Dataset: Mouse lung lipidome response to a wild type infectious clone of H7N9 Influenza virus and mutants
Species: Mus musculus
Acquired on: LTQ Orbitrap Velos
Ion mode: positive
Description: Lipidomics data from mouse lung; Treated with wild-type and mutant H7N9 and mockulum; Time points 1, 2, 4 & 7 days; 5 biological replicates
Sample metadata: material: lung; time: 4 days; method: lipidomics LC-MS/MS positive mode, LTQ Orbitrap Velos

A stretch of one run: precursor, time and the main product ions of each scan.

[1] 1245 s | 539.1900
147.0206,21;
149.0447,10;
151.0410,5;
165.0312,7;
184.0733,11;
281.0513,4;
282.0515,8;
283.0479,10;
284.0490,7;
299.0616,7;
300.0616,13;
301.0595,13;
302.0592,9;
321.0290,83;
323.0362,6;
377.0915,100;
378.0922,5;
379.0970,7;
418.0341,13;
420.8557,4;
483.1276,15;
539.1846,9

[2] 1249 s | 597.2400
194.9046,22;
293.1877,13;
431.9817,29;
432.9558,23;
456.3937,63;
469.4564,17;
491.2508,11;
497.3808,13;
509.4677,12;
516.4580,18;
520.1581,14;
521.4672,17;
533.4131,31;
534.4148,17;
537.3993,15;
538.3445,14;
551.5797,16;
552.4196,26;
566.9982,18;
578.6538,73;
579.5613,100;
580.2639,15

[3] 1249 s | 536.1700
99.0441,3;
147.0657,3;
149.0450,44;
167.0555,11;
173.0809,20;
184.0734,5;
221.0845,13;
223.0634,10;
225.0430,2;
239.0949,6;
281.0514,75;
297.0825,2;
299.0620,100;
326.9654,3;
341.0184,10;
344.9764,15;
359.0289,16;
364.2613,6;
415.0370,56;
476.8724,2;
503.1069,7

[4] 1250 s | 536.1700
281.0504,22;
364.2630,19;
503.1225,34;
519.0999,100

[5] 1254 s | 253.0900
123.1605,5;
125.0997,3;
137.1809,3;
139.1557,4;
141.0423,4;
147.0954,2;
165.1896,3;
168.9416,5;
177.0998,4;
189.1681,2;
193.1855,10;
194.9658,34;
195.9763,3;
197.2014,4;
207.2055,4;
211.0741,40;
211.8897,2;
217.2060,18;
225.1872,3;
235.1314,100;
236.0269,5

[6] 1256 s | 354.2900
103.0453,100;
175.0358,70;
266.9727,32;
295.3038,3;
309.1898,4;
336.2972,11;
337.2096,38

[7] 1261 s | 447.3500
85.0760,17;
123.0731,3;
141.0689,68;
149.0738,7;
287.7852,6;
289.1204,94;
293.3590,3;
307.1689,41;
308.1379,3;
343.0933,5;
363.1825,3;
384.3287,11;
387.3164,8;
388.4284,3;
390.1108,3;
401.4355,3;
402.3831,3;
415.4122,3;
429.3456,25;
430.4370,18;
431.1037,100;
431.9280,5

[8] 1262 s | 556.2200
195.1572,5;
297.2903,6;
362.2512,5;
371.3882,6;
384.2603,5;
415.3604,21;
419.3877,5;
433.1329,15;
453.2062,8;
457.4001,8;
475.4254,18;
477.5184,5;
493.3094,56;
496.1216,10;
510.3249,11;
511.5345,37;
513.2998,7;
520.2919,10;
521.3406,6;
538.2543,73;
539.3494,100;
547.7419,10

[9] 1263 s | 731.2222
181.0977,6;
184.1293,5;
194.9448,100;
295.0937,6;
367.1890,5;
369.2792,5;
383.0363,5;
503.5316,5;
537.3635,5;
542.3345,5;
559.4076,6;
560.4361,12;
582.3534,6;
590.9875,15;
655.2499,6;
669.8062,8;
671.5052,9;
673.4187,6;
683.4564,5;
701.0894,6;
713.3195,54;
714.1959,13

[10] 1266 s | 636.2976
183.9878,26;
433.1227,100;
433.9904,5;
449.4852,5;
495.4366,5;
496.5533,5;
537.3719,18;
539.3181,4;
550.8511,5;
560.4308,5;
573.5250,8;
576.3673,5;
578.3318,9;
591.4308,13;
592.4977,9;
600.3406,5;
601.4954,7;
604.2745,4;
617.4938,9;
618.5710,43;
619.5194,16;
627.8742,9

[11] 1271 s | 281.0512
105.0280,3;
109.0770,3;
113.0538,3;
123.0466,6;
149.0544,4;
161.1342,3;
165.0558,6;
169.0647,3;
171.1364,3;
179.1475,3;
197.1127,3;
207.0677,11;
219.9228,3;
221.0753,39;
223.1738,5;
237.2758,3;
239.1881,7;
245.2276,21;
246.2408,9;
253.1326,3;
263.1325,100;
264.1421,33

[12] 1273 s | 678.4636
100.1118,6;
112.0736,3;
113.8483,3;
117.0821,3;
123.0796,4;
125.8275,3;
133.0862,4;
150.8296,3;
159.9209,3;
184.0734,100;
185.0982,4;
191.0558,3;
205.1962,3;
238.2003,3;
442.4094,4;
467.1579,4;
488.5757,3;
633.9315,4

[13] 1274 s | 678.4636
184.0543,11;
493.5005,3;
537.4587,3;
548.7958,3;
579.2502,3;
580.5121,4;
597.5995,2;
615.2419,2;
619.1298,5;
620.4720,100;
621.4088,3;
632.9103,2;
633.5439,6;
634.5283,2;
659.7711,3;
660.4391,16;
661.4464,23

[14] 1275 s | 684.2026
100.1124,5;
149.0451,31;
167.0556,6;
184.0734,5;
221.0845,35;
223.0629,4;
225.0431,31;
239.0954,18;
266.9973,4;
281.0519,11;
285.0094,18;
299.0623,14;
324.9909,3;
341.0182,61;
355.0702,61;
359.0290,100;
400.9839,9;
418.9963,5;
429.0891,34;
475.0058,6;
569.4001,5;
583.2537,4

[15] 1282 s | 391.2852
113.0840,33;
148.9622,87;
166.9713,22;
251.0828,8;
260.9538,23;
279.1487,100;
331.2320,3;
337.4041,4;
373.3171,10

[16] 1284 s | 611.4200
149.0448,14;
167.0548,3;
221.0847,24;
222.0851,14;
239.0952,12;
240.0961,3;
281.0513,10;
282.0514,8;
285.0096,14;
286.0102,10;
299.0621,14;
300.0629,10;
344.9729,3;
355.0702,66;
356.0709,100;
400.9861,4;
401.9856,7;
415.0370,5;
416.0374,11;
418.9953,3;
419.9966,5;
490.0575,3

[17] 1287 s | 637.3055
337.0240,8;
338.0274,3;
393.0871,14;
394.0903,8;
469.1177,3;
470.1206,4;
525.1804,21;
526.1839,37;
581.2429,32;
582.2463,100

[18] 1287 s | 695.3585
307.2009,16;
510.4080,36;
520.3571,21;
524.4395,19;
532.4222,30;
551.6038,37;
552.7252,20;
597.5546,21;
610.3187,52;
613.5987,16;
631.5630,30;
635.3964,79;
637.5172,28;
639.3283,16;
649.4905,17;
662.4727,34;
676.6666,44;
677.4667,100;
678.4131,25;
683.4801,17;
686.2708,31;
687.0754,41

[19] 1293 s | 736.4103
551.6271,4;
595.5947,3;
637.4227,13;
673.3170,3;
678.4528,2;
719.0377,100;
719.8944,3

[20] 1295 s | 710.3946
283.1483,10;
361.2362,7;
464.2884,10;
492.2092,9;
559.5342,7;
611.8470,12;
622.2592,10;
623.3737,8;
628.5958,10;
629.5135,11;
637.3988,100;
638.3010,13;
646.7621,10;
647.5010,12;
649.6176,8;
650.4630,12;
665.5571,7;
678.4498,9;
680.2816,11;
691.3555,8;
692.5027,47;
693.4890,36

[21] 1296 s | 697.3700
512.5142,5;
599.5807,13;
637.2939,100;
638.2692,9;
639.3333,5;
659.3542,3;
679.4009,12;
680.8162,2

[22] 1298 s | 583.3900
147.1169,4;
148.1204,3;
163.1119,3;
219.1745,100;
239.0469,4;
240.0503,3;
241.0516,2;
337.0240,11;
338.0276,15;
339.0291,15;
393.0869,8;
394.0901,20;
395.0922,21;
470.1217,7;
471.1235,17;
526.1831,17;
527.1861,69

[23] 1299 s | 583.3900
219.1470,100;
219.7493,7;
510.2574,3;
526.2907,28;
527.2272,91;
527.9102,6

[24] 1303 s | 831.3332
96.9057,5;
116.9682,46;
157.7988,4;
184.0737,12;
195.0362,100;
294.0308,4;
330.1320,4;
331.7474,4;
355.2337,4;
389.1110,4;
525.1605,7;
573.4703,4;
630.4608,5;
699.9944,4

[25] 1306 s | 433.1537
215.1537,10;
222.9758,5;
244.9523,4;
271.2304,12;
275.1411,3;
279.0622,21;
289.1759,2;
320.9224,40;
322.8546,11;
335.1594,100;
369.1889,3;
377.0714,78;
378.1281,3;
415.2411,7

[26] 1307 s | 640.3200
337.0249,3;
338.0281,5;
339.0296,8;
340.0320,3;
394.0903,8;
395.0922,14;
396.0951,8;
471.1219,5;
472.1269,4;
526.1820,6;
527.1862,28;
528.1890,44;
582.2490,2;
583.2490,29;
584.2523,100;
640.3130,10

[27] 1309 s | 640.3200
527.2373,2;
528.2224,3;
582.3387,14;
583.3248,83;
584.2709,100;
585.2355,2

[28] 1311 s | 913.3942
473.2422,22;
549.2834,15;
594.9388,20;
653.5637,17;
659.3591,19;
728.5889,29;
735.4755,18;
766.5842,12;
770.4946,13;
772.5217,17;
773.5546,14;
783.7131,22;
795.2274,13;
796.8853,12;
825.6757,14;
827.9619,17;
850.7032,13;
854.9357,43;
877.7874,17;
894.7998,49;
895.7101,100;
896.7684,23

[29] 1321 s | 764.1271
299.1370,12;
578.5083,25;
579.6067,100;
607.7862,19;
621.6514,14;
623.6317,22;
625.4412,12;
643.3994,11;
659.5563,15;
665.7435,12;
669.5120,11;
675.4525,19;
676.7412,37;
677.4526,12;
701.5677,23;
703.5275,13;
704.6719,30;
706.4659,27;
714.5583,16;
721.1371,25;
745.5897,56;
746.5680,72

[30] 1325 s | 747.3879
197.0844,12;
461.2878,13;
463.4653,26;
465.4525,11;
517.4490,13;
519.5511,13;
535.4595,12;
549.4161,13;
555.3638,10;
627.2276,16;
631.4098,12;
649.7207,57;
659.6046,25;
661.7245,12;
685.1715,15;
685.9937,14;
687.5129,24;
689.4910,19;
690.6769,17;
703.6757,13;
729.4911,100;
730.5341,55

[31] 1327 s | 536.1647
104.1071,4;
147.0658,3;
149.0450,55;
167.0555,12;
173.0810,4;
184.0734,11;
221.0841,11;
223.0635,10;
225.0429,4;
239.0950,6;
281.0514,73;
299.0620,100;
326.9653,6;
341.0181,10;
344.9766,23;
359.0287,17;
415.0370,46

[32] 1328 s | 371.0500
106.0864,5;
116.9682,14;
118.9838,2;
159.0150,3;
192.8974,2;
195.0360,100;
268.9500,8;
310.9971,10;
329.0076,12;
353.0439,5;
371.0548,6

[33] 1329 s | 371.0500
106.1026,12;
111.0913,3;
128.9546,15;
146.9546,13;
194.9619,25;
237.0941,4;
241.1832,14;
253.1328,2;
259.0847,43;
286.9510,3;
295.0035,11;
309.2601,3;
310.2061,4;
311.0980,11;
325.2533,3;
326.1376,3;
328.0190,2;
328.9507,100;
329.9337,4;
352.9546,31;
354.1202,2;
355.0506,53

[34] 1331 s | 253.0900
97.1267,2;
111.1091,2;
121.1074,5;
125.1389,4;
133.0717,3;
141.0406,2;
147.0519,2;
149.1101,3;
151.1458,5;
152.9800,4;
176.9501,7;
179.1997,4;
192.9672,10;
195.0094,53;
197.0214,11;
207.1040,12;
210.9620,56;
211.9140,4;
217.1624,23;
225.0183,3;
235.1305,100;
235.8368,5

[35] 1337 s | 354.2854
88.0743,3;
103.0397,100;
115.9966,28;
175.0303,70;
175.8188,3;
266.8787,5;
298.1203,4;
309.2255,3;
319.2435,2;
336.3688,13;
337.2508,41

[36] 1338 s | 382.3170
100.9634,2;
103.0603,100;
165.0987,2;
175.0183,42;
221.1468,2;
253.1994,4;
272.2841,3;
284.1911,2;
289.3284,2;
290.2826,23;
308.2317,3;
309.1844,3;
319.0472,6;
322.0620,5;
324.2374,4;
337.2247,28;
338.3956,3;
346.2515,3;
347.3633,5;
364.2831,59;
365.1740,18;
366.0023,2

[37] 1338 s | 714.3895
147.1174,2;
181.0261,29;
189.0310,5;
227.0474,5;
241.0632,2;
245.0937,10;
257.0572,3;
283.1096,14;
283.2633,11;
313.1203,38;
339.1718,2;
353.1877,2;
369.1831,100;
383.1989,3;
501.1435,4;
557.2064,48;
613.2693,63;
669.3322,21

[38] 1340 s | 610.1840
149.0449,16;
167.0553,4;
184.0733,22;
185.0770,4;
221.0843,28;
225.0428,2;
239.0949,13;
266.9990,4;
281.0516,14;
285.0099,30;
299.0618,18;
344.9762,5;
355.0699,100;
400.9851,12;
415.0373,9;
418.9959,5

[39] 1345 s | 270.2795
151.0551,2;
156.0956,2;
158.1877,75;
163.1921,3;
172.1648,4;
191.0953,3;
193.2438,3;
199.1420,3;
207.1208,5;
210.1699,6;
213.1821,3;
214.1812,5;
224.1352,3;
225.0844,3;
228.1427,7;
234.2808,17;
235.2554,4;
237.1214,3;
242.1821,5;
252.1297,100;
253.1337,72;
262.1591,3

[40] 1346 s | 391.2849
71.0803,11;
113.0662,36;
148.9609,91;
166.9761,19;
195.0424,5;
250.9691,9;
261.0046,25;
279.1137,100;
331.1639,2;
333.3489,2;
346.2816,2;
373.2466,15;
374.2434,4

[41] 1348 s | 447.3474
85.1082,16;
99.0743,15;
141.1088,64;
148.9729,5;
167.0316,3;
183.0423,3;
275.0667,3;
289.0394,100;
307.1310,38;
335.1735,3;
341.1894,3;
343.0299,3;
363.0211,3;
366.3302,3;
373.2343,3;
384.0164,7;
387.0885,6;
389.3516,6;
391.1747,5;
402.3002,7;
429.3691,32;
431.1223,97

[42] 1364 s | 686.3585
104.1071,55;
146.9823,12;
149.0449,25;
184.0732,51;
221.0842,20;
225.0431,20;
227.0394,7;
239.0924,5;
285.0097,14;
286.0106,5;
287.0074,7;
299.0630,7;
341.0175,17;
341.3064,9;
342.0200,12;
343.0155,19;
355.0710,9;
357.0664,6;
359.0296,26;
360.0291,12;
361.0264,29;
487.2798,100

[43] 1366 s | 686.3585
184.0525,3;
341.0392,3;
342.0215,2;
342.9445,4;
355.0681,9;
356.1454,4;
357.1843,6;
371.1576,2;
429.0501,20;
430.1540,18;
431.0917,47;
432.1726,6;
445.1658,2;
447.1335,2;
545.4728,4;
546.3672,100;
547.4739,3;
588.5837,3;
605.4381,3;
641.5198,3;
668.4249,11;
669.4930,21

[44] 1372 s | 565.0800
309.2811,5;
364.1966,6;
365.3497,9;
371.0383,100;
433.2959,9;
463.3431,4;
466.3576,6;
471.1355,4;
476.1719,4;
477.1418,3;
503.5163,5;
505.3481,13;
506.4419,6;
507.4306,4;
509.1194,22;
520.4241,10;
529.3984,8;
535.7074,3;
546.7487,27;
547.4434,37;
548.4432,9;
557.3144,6

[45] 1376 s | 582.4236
283.1118,3;
283.9962,5;
371.1776,3;
439.4015,5;
441.4264,18;
473.6744,4;
501.4699,6;
519.3781,25;
522.2742,4;
523.3515,4;
524.4799,96;
525.3082,22;
526.1975,100;
527.1922,14;
529.5754,4;
537.4504,15;
546.4647,4;
552.2708,5;
563.5178,4;
564.3812,27;
565.4442,12;
573.7966,4

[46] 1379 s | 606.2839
184.0306,2;
243.1663,2;
249.9238,3;
265.2685,3;
266.1562,2;
267.2901,2;
294.0812,3;
321.9628,47;
324.0548,3;
364.2083,15;
465.3616,7;
516.3055,14;
529.2252,4;
532.4563,2;
545.4384,3;
546.3990,18;
548.3341,6;
588.3058,100;
589.4578,3

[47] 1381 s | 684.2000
104.1071,6;
149.0450,29;
167.0553,5;
221.0843,35;
223.0632,6;
225.0429,30;
239.0950,20;
266.9993,3;
281.0512,10;
285.0099,18;
299.0608,12;
341.0179,61;
355.0698,63;
359.0287,100;
400.9856,12;
418.9976,4;
429.0891,33;
475.0054,4;
487.2804,7;
569.4032,5;
583.2509,5;
639.3022,4

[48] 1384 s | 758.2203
146.0340,6;
149.0449,73;
167.0558,19;
184.0735,66;
221.0843,50;
225.0436,27;
233.0303,5;
239.0947,21;
281.0515,84;
285.0099,21;
299.0620,100;
326.9651,6;
341.0187,49;
344.9766,24;
355.0698,49;
359.0289,82;
400.9921,6;
415.0372,55;
429.0863,10;
475.0077,9;
686.6865,6;
739.3862,5

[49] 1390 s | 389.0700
104.1120,23;
106.8534,25;
119.0857,66;
136.0417,24;
149.0231,100;
179.9472,27;
191.2006,30;
209.8354,25;
240.0375,31;
324.2490,26;
359.0529,25

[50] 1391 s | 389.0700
123.0629,10;
149.0325,14;
166.9937,6;
195.9558,7;
197.0263,9;
237.2243,9;
259.1066,10;
269.3250,11;
279.0983,9;
307.2126,9;
325.2810,7;
326.2127,25;
329.0813,25;
330.3609,7;
331.2896,11;
333.4061,9;
343.3968,18;
344.2024,45;
345.2717,8;
353.1691,20;
371.1290,100;
372.2363,23

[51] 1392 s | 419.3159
127.0614,55;
148.9962,13;
163.1252,3;
167.1071,11;
237.1457,3;
265.2892,13;
269.2407,2;
275.0824,100;
279.1146,12;
293.2792,31;
307.2648,12;
356.1600,9;
359.1950,4;
360.3739,5;
361.2555,2;
363.2834,7;
374.4050,7;
375.3919,2;
376.9233,6;
391.4789,3;
401.3455,40;
402.3744,12

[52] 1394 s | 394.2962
99.0623,2;
154.9956,3;
239.1143,2;
265.1877,3;
349.1990,100;
350.1851,3;
376.2410,23;
377.2655,12;
394.2928,4

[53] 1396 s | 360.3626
118.9965,6;
139.0700,4;
141.1200,5;
237.1775,4;
240.2887,13;
257.1035,4;
260.0913,7;
268.2829,70;
285.8615,4;
287.2606,4;
297.1737,26;
300.1624,8;
301.1145,6;
302.2396,5;
315.1800,70;
325.0614,6;
342.2780,100;
343.1696,31

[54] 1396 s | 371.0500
106.0865,2;
116.9682,15;
159.0150,3;
192.8976,2;
195.0361,100;
268.9501,8;
310.9972,10;
329.0078,11;
353.0440,4;
371.0550,6

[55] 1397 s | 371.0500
106.0785,3;
111.0436,3;
129.0059,11;
147.0729,7;
161.0136,3;
195.0652,20;
202.9953,3;
241.0502,9;
259.2191,36;
268.9319,3;
287.0058,4;
294.9960,11;
309.3236,5;
310.3224,4;
311.1067,14;
312.2560,3;
325.2996,6;
329.0180,100;
329.9410,3;
352.9601,32;
354.0033,3;
355.0745,36

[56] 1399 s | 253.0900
59.0642,23;
83.1146,2;
98.9719,3;
141.0885,6;
143.0570,2;
155.0938,2;
165.1436,3;
169.0714,7;
175.0768,3;
183.0741,3;
189.1323,4;
193.0847,11;
194.2407,2;
194.9547,39;
197.2146,9;
207.1569,14;
210.9911,66;
211.8530,2;
217.1327,23;
217.9501,3;
225.1326,9;
235.1732,100

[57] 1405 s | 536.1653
104.1072,3;
147.0657,3;
149.0449,56;
167.0554,13;
184.0732,7;
221.0842,10;
223.0634,11;
225.0427,4;
239.0951,6;
281.0513,73;
299.0619,100;
326.9658,6;
341.0182,9;
344.9764,22;
355.0698,2;
359.0286,15;
415.0368,44;
503.1073,2

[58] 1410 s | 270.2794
138.0974,4;
155.1928,5;
156.1792,3;
158.1225,25;
162.0581,3;
166.0681,3;
172.1326,5;
185.0935,2;
187.9951,3;
193.0892,3;
195.0823,2;
207.8521,3;
211.1639,3;
212.1411,3;
217.2016,3;
224.2188,7;
225.0985,10;
228.8533,3;
234.1593,14;
235.1464,3;
252.1659,100;
253.1894,57

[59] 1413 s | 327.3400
98.9843,100;
123.1172,2;
174.9922,31;
233.0342,3;
251.0002,7

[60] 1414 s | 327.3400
175.0220,8;
197.1743,3;
209.2208,2;
249.1801,3;
250.9796,100;
251.9216,8;
253.1937,6;
267.2209,18;
281.0881,2;
282.2532,6;
285.1702,5;
286.0168,2;
291.1451,4;
295.1118,3;
309.1852,22;
310.1674,7

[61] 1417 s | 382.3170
103.0142,100;
119.0464,3;
175.0169,60;
239.2188,3;
265.1335,2;
284.2392,3;
290.1619,2;
294.3439,3;
301.2469,3;
309.2928,3;
319.2904,6;
322.0977,10;
324.2034,4;
325.2242,2;
326.3003,2;
337.1121,36;
338.1015,3;
346.2416,6;
347.3818,9;
364.2745,65;
365.3075,23;
382.3221,15

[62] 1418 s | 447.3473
99.1111,14;
141.1078,71;
149.0977,6;
167.0397,3;
181.0431,3;
289.1700,92;
289.9164,3;
293.3146,3;
307.1813,38;
313.3067,6;
335.2299,3;
342.9908,4;
371.2822,4;
384.2744,7;
387.2131,8;
389.2888,3;
402.2689,15;
411.4036,4;
429.2885,44;
430.2877,12;
431.0927,100;
432.1002,3

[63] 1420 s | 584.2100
223.0214,3;
224.9730,2;
357.0501,5;
371.0549,36;
372.0661,32;
373.0559,100;
447.0735,2;
521.1031,20;
538.6035,2;
539.3076,2;
566.3114,3
